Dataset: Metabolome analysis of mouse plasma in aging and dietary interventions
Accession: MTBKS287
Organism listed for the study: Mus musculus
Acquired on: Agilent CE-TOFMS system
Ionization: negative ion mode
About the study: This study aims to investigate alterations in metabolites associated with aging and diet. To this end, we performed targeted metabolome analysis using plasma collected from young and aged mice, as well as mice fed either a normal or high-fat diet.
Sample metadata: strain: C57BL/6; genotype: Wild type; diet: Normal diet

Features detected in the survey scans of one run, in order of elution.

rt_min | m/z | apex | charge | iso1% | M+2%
6.63 | 94.992 | 1.6e3 | - | - | -
6.64 | 60.600 | 3.6e3 | - | - | -
6.64 | 120.689 | 3.0e3 | - | - | -
6.64 | 118.939 | 1.7e3 | - | - | -
6.64 | 61.609 | 1.6e3 | - | - | -
6.64 | 61.828 | 1.4e3 | - | - | -
6.64 | 72.997 | 1.4e3 | - | - | -
6.65 | 60.428 | 4.4e3 | - | - | -
6.65 | 61.090 | 3.0e3 | - | - | -
6.65 | 194.984 | 2.6e3 | - | - | -
6.65 | 152.064 | 2.2e3 | - | - | -
6.65 | 118.236 | 2.0e3 | - | - | -
6.66 | 92.224 | 4.2e3 | - | - | -
6.67 | 60.184 | 6.9e3 | - | - | -
6.67 | 60.202 | 6.2e3 | - | - | -
6.67 | 120.485 | 3.9e3 | - | - | -
6.68 | 120.172 | 7.0e3 | - | - | -
6.70 | 120.741 | 2.9e3 | - | - | -
6.70 | 61.190 | 2.4e3 | - | - | -
6.71 | 60.166 | 7.0e3 | - | - | -
6.71 | 121.214 | 2.3e3 | - | - | -
6.71 | 118.958 | 1.7e3 | - | - | -
6.72 | 60.632 | 3.3e3 | - | - | -
6.72 | 60.781 | 2.9e3 | - | - | -
6.72 | 92.654 | 1.6e3 | - | - | -
6.72 | 682.023 | 1.5e3 | - | - | -
6.72 | 121.637 | 1.5e3 | - | - | -
6.72 | 151.992 | 1.4e3 | - | - | -
6.73 | 60.292 | 5.4e3 | - | - | -
6.73 | 58.941 | 4.7e3 | - | - | -
6.73 | 120.856 | 2.6e3 | - | - | -
6.73 | 92.582 | 1.6e3 | - | - | -
6.73 | 61.582 | 1.6e3 | - | - | -
6.74 | 61.463 | 1.9e3 | - | - | -
6.74 | 86.003 | 1.5e3 | - | - | -
6.76 | 92.318 | 3.5e3 | - | - | -
6.76 | 65.998 | 1.4e3 | - | - | -
6.77 | 61.340 | 2.0e3 | - | - | -
6.80 | 59.823 | 9.3e3 | - | - | -
6.80 | 120.351 | 4.6e3 | - | - | -
6.80 | 120.510 | 3.7e3 | - | - | -
6.80 | 294.982 | 2.0e3 | - | - | -
6.81 | 121.368 | 1.9e3 | - | - | -
6.82 | 61.746 | 1.4e3 | - | - | -
6.83 | 194.989 | 2.5e3 | - | - | -
6.83 | 61.336 | 2.0e3 | - | - | -
6.83 | 61.500 | 1.7e3 | - | - | -
6.83 | 61.774 | 1.5e3 | - | - | -
6.84 | 92.459 | 2.2e3 | - | - | -
6.86 | 60.881 | 2.6e3 | - | - | -
6.86 | 60.953 | 2.4e3 | - | - | -
6.86 | 118.273 | 2.2e3 | - | - | -
6.87 | 60.464 | 4.4e3 | - | - | -
6.88 | 60.799 | 2.7e3 | - | - | -
6.88 | 61.600 | 1.6e3 | - | - | -
6.88 | 61.728 | 1.5e3 | - | - | -
6.88 | 77.022 | 1.4e3 | - | - | -
6.90 | 344.977 | 1.4e3 | - | - | -
6.90 | 72.994 | 1.3e3 | - | - | -
6.92 | 106.021 | 2.0e3 | - | - | -
6.94 | 62.057 | 1.4e3 | - | - | -
6.95 | 118.489 | 1.9e3 | - | - | -
6.95 | 61.710 | 1.5e3 | - | - | -
6.95 | 62.140 | 1.3e3 | - | - | -
6.96 | 120.191 | 7.0e3 | - | - | -
6.96 | 92.190 | 4.8e3 | - | - | -
6.96 | 94.016 | 4.6e3 | - | - | -
6.96 | 58.937 | 4.5e3 | - | - | -
6.96 | 92.291 | 3.4e3 | - | - | -
6.96 | 61.090 | 3.1e3 | - | - | -
6.96 | 61.783 | 1.4e3 | - | - | -
6.97 | 94.994 | 1.4e3 | - | - | -
6.99 | 123.990 | 1.9e3 | - | - | -
6.99 | 118.838 | 1.6e3 | - | - | -
7.00 | 60.387 | 4.5e3 | - | - | -
7.02 | 120.779 | 2.8e3 | - | - | -
7.02 | 294.981 | 1.9e3 | - | - | -
7.02 | 123.993 | 1.9e3 | - | - | -
7.03 | 194.984 | 2.8e3 | - | - | -
7.03 | 60.935 | 2.4e3 | - | - | -
7.03 | 65.998 | 1.4e3 | - | - | -
7.04 | 61.509 | 1.7e3 | - | - | -
7.05 | 58.860 | 4.2e3 | - | - | -
7.05 | 124.040 | 2.3e3 | - | - | -
7.05 | 58.480 | 1.8e3 | - | - | -
7.05 | 121.663 | 1.7e3 | - | - | -
7.07 | 120.173 | 7.1e3 | - | - | -
7.10 | 60.121 | 8.8e3 | - | - | -
7.10 | 58.967 | 4.4e3 | - | - | -
7.10 | 77.022 | 1.9e3 | - | - | -
7.10 | 118.831 | 1.7e3 | - | - | -
7.11 | 121.432 | 1.9e3 | - | - | -
7.11 | 118.799 | 1.6e3 | - | - | -
7.13 | 58.740 | 4.1e3 | - | - | -
7.13 | 92.666 | 1.3e3 | - | - | -
7.14 | 92.217 | 5.4e3 | - | - | -
7.14 | 60.781 | 2.9e3 | - | - | -
7.16 | 120.805 | 2.7e3 | - | - | -
7.16 | 121.496 | 1.7e3 | - | - | -
7.17 | 120.670 | 3.1e3 | - | - | -
7.17 | 60.954 | 2.5e3 | - | - | -
7.19 | 121.611 | 1.7e3 | - | - | -
7.19 | 61.847 | 1.5e3 | - | - | -
7.20 | 61.820 | 1.4e3 | - | - | -
7.21 | 61.090 | 3.1e3 | - | - | -
7.22 | 134.044 | 2.8e3 | - | - | -
7.23 | 60.184 | 6.5e3 | - | - | -
7.23 | 61.376 | 2.0e3 | - | - | -
7.23 | 61.636 | 1.6e3 | - | - | -
7.24 | 120.612 | 3.4e3 | - | - | -
7.24 | 106.025 | 2.1e3 | - | - | -
7.25 | 60.518 | 4.0e3 | - | - | -
7.25 | 62.029 | 2.4e3 | - | - | -
7.25 | 123.993 | 1.8e3 | - | - | -
7.25 | 118.577 | 1.8e3 | - | - | -
7.26 | 60.148 | 7.2e3 | - | - | -
7.26 | 58.967 | 4.5e3 | - | - | -
7.26 | 58.901 | 4.0e3 | - | - | -
7.26 | 61.815 | 1.4e3 | - | - | -
7.27 | 59.896 | 8.5e3 | - | - | -
7.27 | 60.564 | 3.7e3 | - | - | -
7.29 | 294.981 | 1.8e3 | - | - | -
7.29 | 92.649 | 1.3e3 | - | - | -
7.30 | 119.904 | 7.3e3 | - | - | -
7.30 | 119.987 | 6.3e3 | - | - | -
7.30 | 92.246 | 4.0e3 | - | - | -
7.30 | 118.034 | 1.9e3 | - | - | -
7.30 | 61.554 | 1.7e3 | - | - | -
7.30 | 121.881 | 1.3e3 | - | - | -
7.31 | 194.989 | 3.0e3 | - | - | -
7.32 | 144.996 | 2.3e3 | - | - | -
7.32 | 121.534 | 1.8e3 | - | - | -
7.32 | 61.472 | 1.7e3 | - | - | -
7.34 | 58.883 | 3.9e3 | - | - | -
7.34 | 121.252 | 2.1e3 | - | - | -
7.34 | 655.988 | 1.4e3 | - | - | -
7.35 | 92.738 | 1.4e3 | - | - | -
7.36 | 61.253 | 2.2e3 | - | - | -
7.36 | 152.063 | 1.9e3 | - | - | -
7.37 | 58.709 | 4.0e3 | - | - | -
7.37 | 118.755 | 1.8e3 | - | - | -
7.37 | 61.801 | 1.4e3 | - | - | -
7.39 | 118.806 | 1.6e3 | - | - | -
7.40 | 58.669 | 3.9e3 | - | - | -
7.40 | 120.753 | 2.8e3 | - | - | -
7.40 | 120.984 | 2.3e3 | - | - | -
7.41 | 58.802 | 4.0e3 | - | - | -
7.41 | 118.647 | 1.8e3 | - | - | -
7.42 | 60.527 | 3.8e3 | - | - | -
7.42 | 62.024 | 2.3e3 | - | - | -
7.42 | 118.501 | 1.8e3 | - | - | -
7.42 | 118.958 | 1.7e3 | - | - | -
7.42 | 118.895 | 1.6e3 | - | - | -
7.42 | 121.830 | 1.3e3 | - | - | -
7.43 | 92.314 | 3.7e3 | - | - | -
7.43 | 64.989 | 1.3e3 | - | - | -
7.44 | 58.633 | 3.6e3 | - | - | -
7.44 | 61.185 | 2.3e3 | - | - | -
7.44 | 118.610 | 1.7e3 | - | - | -
7.45 | 60.623 | 3.5e3 | - | - | -
7.46 | 60.333 | 5.0e3 | - | - | -
7.46 | 60.840 | 2.7e3 | - | - | -
7.46 | 118.571 | 1.8e3 | - | - | -
7.48 | 60.432 | 4.2e3 | - | - | -
7.48 | 60.754 | 2.9e3 | - | - | -
7.48 | 60.872 | 2.6e3 | - | - | -
7.48 | 152.060 | 1.6e3 | - | - | -
7.48 | 128.999 | 1.5e3 | - | - | -
7.49 | 60.727 | 3.0e3 | - | - | -
7.49 | 118.939 | 1.7e3 | - | - | -
7.49 | 155.004 | 1.4e3 | - | - | -
7.50 | 134.047 | 2.2e3 | - | - | -
7.51 | 60.148 | 6.9e3 | - | - | -
7.51 | 655.985 | 1.3e3 | - | - | -
7.52 | 121.278 | 2.0e3 | - | - | -
7.52 | 118.185 | 1.9e3 | - | - | -
7.53 | 60.645 | 3.5e3 | - | - | -
7.53 | 118.616 | 1.9e3 | - | - | -
7.53 | 118.451 | 1.7e3 | - | - | -
7.54 | 118.971 | 1.7e3 | - | - | -
7.55 | 61.281 | 2.1e3 | - | - | -
7.55 | 118.933 | 1.7e3 | - | - | -
7.59 | 118.375 | 2.0e3 | - | - | -
7.60 | 92.263 | 3.6e3 | - | - | -
7.60 | 92.313 | 3.3e3 | - | - | -
7.60 | 60.917 | 2.5e3 | - | - | -
7.61 | 120.401 | 4.4e3 | - | - | -
7.62 | 61.122 | 2.8e3 | - | - | -
7.62 | 66.000 | 1.3e3 | - | - | -
7.63 | 60.500 | 4.0e3 | - | - | -
7.63 | 60.600 | 3.4e3 | - | - | -
7.63 | 62.028 | 2.6e3 | - | - | -
7.63 | 61.755 | 1.4e3 | - | - | -
7.64 | 60.121 | 8.9e3 | - | - | -
7.65 | 91.036 | 1.9e3 | - | - | -
7.65 | 121.412 | 1.8e3 | - | - | -
7.65 | 655.991 | 1.4e3 | - | - | -
7.65 | 61.925 | 1.3e3 | - | - | -
7.66 | 120.173 | 7.1e3 | - | - | -
7.66 | 58.860 | 4.4e3 | - | - | -
7.66 | 58.825 | 4.1e3 | - | - | -
7.66 | 58.900 | 4.0e3 | - | - | -
7.66 | 60.949 | 2.4e3 | - | - | -
7.66 | 61.518 | 1.7e3 | - | - | -
7.66 | 118.882 | 1.6e3 | - | - | -
7.66 | 92.621 | 1.5e3 | - | - | -
7.66 | 62.122 | 1.4e3 | - | - | -
7.66 | 294.981 | 1.3e3 | - | - | -
7.68 | 60.690 | 3.2e3 | - | - | -
7.70 | 72.989 | 1.6e3 | - | - | -
7.71 | 62.089 | 1.3e3 | - | - | -
7.72 | 61.728 | 1.5e3 | - | - | -
7.73 | 61.504 | 1.7e3 | - | - | -
7.73 | 121.650 | 1.5e3 | - | - | -
7.74 | 58.878 | 4.1e3 | - | - | -
7.74 | 61.883 | 1.4e3 | - | - | -
7.75 | 60.383 | 4.5e3 | - | - | -
7.75 | 60.604 | 3.7e3 | - | - | -
7.75 | 120.977 | 2.4e3 | - | - | -
7.78 | 61.792 | 1.4e3 | - | - | -
7.79 | 120.830 | 2.4e3 | - | - | -
7.79 | 121.624 | 1.5e3 | - | - | -
7.79 | 62.066 | 1.3e3 | - | - | -
7.81 | 60.166 | 6.8e3 | - | - | -
7.81 | 60.202 | 6.5e3 | - | - | -
7.81 | 152.064 | 1.8e3 | - | - | -
7.82 | 62.032 | 2.3e3 | - | - | -
7.82 | 194.989 | 2.0e3 | - | - | -
7.83 | 58.900 | 4.1e3 | - | - | -
7.84 | 120.523 | 3.8e3 | - | - | -
7.85 | 61.235 | 2.1e3 | - | - | -
7.85 | 92.593 | 1.6e3 | - | - | -
7.85 | 61.874 | 1.4e3 | - | - | -
7.85 | 61.957 | 1.3e3 | - | - | -
7.86 | 92.527 | 1.8e3 | - | - | -
7.86 | 118.730 | 1.7e3 | - | - | -
7.88 | 120.173 | 6.9e3 | - | - | -
7.88 | 61.090 | 2.9e3 | - | - | -
7.88 | 118.831 | 1.6e3 | - | - | -
7.88 | 72.993 | 1.4e3 | - | - | -
7.89 | 92.425 | 2.4e3 | - | - | -
7.91 | 92.403 | 2.4e3 | - | - | -
7.93 | 120.268 | 5.1e3 | - | - | -
7.93 | 60.622 | 3.3e3 | - | - | -
7.93 | 121.752 | 1.4e3 | - | - | -
7.95 | 60.890 | 2.6e3 | - | - | -
7.95 | 60.926 | 2.5e3 | - | - | -
7.95 | 61.911 | 1.4e3 | - | - | -
7.96 | 60.500 | 4.1e3 | - | - | -
7.96 | 92.503 | 2.2e3 | - | - | -
7.96 | 73.030 | 1.3e3 | - | - | -
7.98 | 61.992 | 4.7e3 | - | - | -
7.98 | 120.434 | 4.0e3 | - | - | -
7.98 | 121.342 | 1.9e3 | - | - | -
7.98 | 655.996 | 1.6e3 | - | - | -
7.99 | 118.602 | 1.7e3 | - | - | -
7.99 | 61.783 | 1.5e3 | - | - | -
8.00 | 121.387 | 1.7e3 | - | - | -
8.00 | 121.919 | 1.3e3 | - | - | -
8.01 | 58.865 | 3.8e3 | - | - | -
8.02 | 59.940 | 7.6e3 | - | - | -
8.02 | 60.184 | 6.9e3 | - | - | -
8.02 | 61.760 | 1.5e3 | - | - | -
8.05 | 61.213 | 2.2e3 | - | - | -
8.05 | 118.921 | 1.8e3 | - | - | -
8.05 | 655.995 | 1.5e3 | - | - | -
8.05 | 137.043 | 1.4e3 | - | - | -
8.07 | 60.627 | 3.4e3 | - | - | -
8.07 | 122.031 | 2.4e3 | - | - | -
8.07 | 61.618 | 1.7e3 | - | - | -
8.07 | 118.749 | 1.6e3 | - | - | -
8.08 | 61.463 | 1.8e3 | - | - | -
8.08 | 72.996 | 1.4e3 | - | - | -
8.10 | 120.798 | 2.6e3 | - | - | -
8.10 | 121.727 | 1.6e3 | - | - | -
8.13 | 60.949 | 2.4e3 | - | - | -
8.13 | 118.882 | 1.5e3 | - | - | -
8.14 | 60.790 | 2.9e3 | - | - | -
8.14 | 62.028 | 2.1e3 | - | - | -
8.15 | 118.964 | 1.6e3 | - | - | -
8.15 | 121.612 | 1.5e3 | - | - | -
8.17 | 58.535 | 2.9e3 | - | - | -
8.17 | 134.047 | 2.0e3 | - | - | -
8.17 | 73.032 | 1.4e3 | - | - | -
8.21 | 92.627 | 1.4e3 | - | - | -
8.21 | 73.028 | 1.4e3 | - | - | -
8.23 | 118.970 | 1.5e3 | - | - | -
8.25 | 92.162 | 5.5e3 | - | - | -
8.25 | 61.354 | 1.9e3 | - | - | -
8.25 | 72.993 | 1.7e3 | - | - | -
8.25 | 121.458 | 1.7e3 | - | - | -
8.25 | 95.993 | 1.3e3 | - | - | -
8.28 | 62.024 | 2.4e3 | - | - | -
8.28 | 61.765 | 1.5e3 | - | - | -
8.28 | 61.925 | 1.4e3 | - | - | -
8.29 | 58.820 | 4.1e3 | - | - | -
8.29 | 118.362 | 1.8e3 | - | - | -
8.29 | 118.590 | 1.7e3 | - | - | -
8.29 | 655.988 | 1.5e3 | - | - | -
8.30 | 120.862 | 2.4e3 | - | - | -
8.31 | 92.358 | 2.7e3 | - | - | -
8.31 | 121.432 | 1.7e3 | - | - | -
8.31 | 194.984 | 1.7e3 | - | - | -
8.31 | 61.527 | 1.6e3 | - | - | -
8.33 | 121.227 | 2.3e3 | - | - | -
8.34 | 60.672 | 3.2e3 | - | - | -
8.34 | 60.727 | 2.9e3 | - | - | -
8.35 | 60.532 | 3.8e3 | - | - | -
8.37 | 60.555 | 3.7e3 | - | - | -
8.37 | 134.047 | 1.9e3 | - | - | -
8.38 | 60.184 | 6.6e3 | - | - | -
8.38 | 118.135 | 1.9e3 | - | - | -
8.39 | 120.173 | 6.6e3 | - | - | -
8.39 | 120.408 | 4.1e3 | - | - | -
8.39 | 92.235 | 4.0e3 | - | - | -
8.39 | 120.984 | 2.2e3 | - | - | -
8.39 | 106.021 | 1.6e3 | - | - | -
8.39 | 61.938 | 1.3e3 | - | - | -
8.40 | 128.999 | 2.4e3 | - | - | -
8.40 | 62.033 | 2.3e3 | - | - | -
8.40 | 61.213 | 2.2e3 | - | - | -
8.41 | 121.214 | 2.2e3 | - | - | -
8.41 | 118.558 | 1.6e3 | - | - | -
8.42 | 120.383 | 4.0e3 | - | - | -
8.42 | 121.380 | 1.8e3 | - | - | -
8.42 | 61.819 | 1.4e3 | - | - | -
8.43 | 60.121 | 8.5e3 | - | - | -
8.43 | 61.089 | 2.8e3 | - | - | -
8.43 | 61.308 | 2.0e3 | - | - | -
8.43 | 152.060 | 1.5e3 | - | - | -
8.44 | 60.292 | 5.2e3 | - | - | -
8.44 | 60.573 | 3.6e3 | - | - | -
8.45 | 121.278 | 1.9e3 | - | - | -
8.45 | 121.624 | 1.5e3 | - | - | -
8.47 | 119.771 | 8.2e3 | - | - | -
8.47 | 58.905 | 4.0e3 | - | - | -
8.47 | 118.022 | 1.6e3 | - | - | -
8.47 | 62.067 | 1.5e3 | - | - | -
8.48 | 120.434 | 4.0e3 | - | - | -
8.50 | 60.166 | 6.6e3 | - | - | -
8.50 | 92.162 | 5.2e3 | - | - | -
8.51 | 60.206 | 6.2e3 | - | - | -
8.51 | 60.835 | 2.8e3 | - | - | -
8.52 | 60.202 | 6.0e3 | - | - | -
8.52 | 61.636 | 1.6e3 | - | - | -
8.53 | 121.381 | 1.8e3 | - | - | -
8.53 | 118.628 | 1.6e3 | - | - | -
8.53 | 655.985 | 1.6e3 | - | - | -
8.54 | 152.060 | 1.4e3 | - | - | -
8.54 | 95.993 | 1.3e3 | - | - | -
8.56 | 60.940 | 2.3e3 | - | - | -
8.56 | 61.372 | 1.8e3 | - | - | -
8.56 | 121.611 | 1.4e3 | - | - | -
8.56 | 61.838 | 1.3e3 | - | - | -
8.58 | 92.191 | 5.5e3 | - | - | -
8.58 | 120.734 | 2.8e3 | - | - | -
8.59 | 121.342 | 1.9e3 | - | - | -
8.59 | 61.934 | 1.4e3 | - | - | -
8.60 | 61.299 | 2.0e3 | - | - | -
8.60 | 118.514 | 1.8e3 | - | - | -
8.61 | 58.695 | 3.9e3 | - | - | -
8.61 | 106.025 | 1.7e3 | - | - | -
8.61 | 152.064 | 1.6e3 | - | - | -
8.62 | 121.419 | 1.7e3 | - | - | -
8.63 | 61.345 | 1.8e3 | - | - | -
8.64 | 59.864 | 8.4e3 | - | - | -
8.66 | 62.026 | 2.1e3 | - | - | -
8.66 | 121.457 | 1.7e3 | - | - | -
8.66 | 655.992 | 1.6e3 | - | - | -
8.66 | 194.989 | 1.5e3 | - | - | -
8.67 | 119.847 | 7.5e3 | - | - | -
8.67 | 121.259 | 2.1e3 | - | - | -
8.67 | 118.375 | 1.7e3 | - | - | -
8.68 | 59.842 | 8.6e3 | - | - | -
8.68 | 60.129 | 8.3e3 | - | - | -
8.68 | 120.236 | 5.1e3 | - | - | -
8.68 | 121.663 | 1.4e3 | - | - | -
8.70 | 61.504 | 1.7e3 | - | - | -
8.71 | 80.976 | 2.8e3 | - | - | -
8.72 | 95.997 | 1.4e3 | - | - | -
8.74 | 92.369 | 2.7e3 | - | - | -
8.77 | 69.966 | 4.6e3 | - | - | -
8.77 | 61.550 | 1.8e3 | - | - | -
8.78 | 98.968 | 6.0e3 | - | - | -
8.80 | 60.392 | 4.6e3 | - | - | -
8.80 | 123.989 | 4.5e3 | - | - | -
8.80 | 61.226 | 2.2e3 | - | - | -
8.80 | 152.059 | 1.8e3 | - | - | -
8.80 | 92.750 | 1.3e3 | - | - | -
8.81 | 60.129 | 9.2e3 | - | - | -
8.81 | 134.043 | 2.6e3 | - | - | -
8.82 | 77.997 | 4.6e3 | - | - | -
8.82 | 92.224 | 4.3e3 | - | - | -
8.83 | 121.175 | 2.4e3 | - | - | -
8.83 | 294.981 | 1.7e3 | - | - | -
8.83 | 65.998 | 1.4e3 | - | - | -
8.84 | 60.310 | 5.4e3 | - | - | -
8.84 | 60.518 | 3.9e3 | - | - | -
8.86 | 122.041 | 2.8e3 | - | - | -
8.86 | 118.438 | 2.0e3 | - | - | -
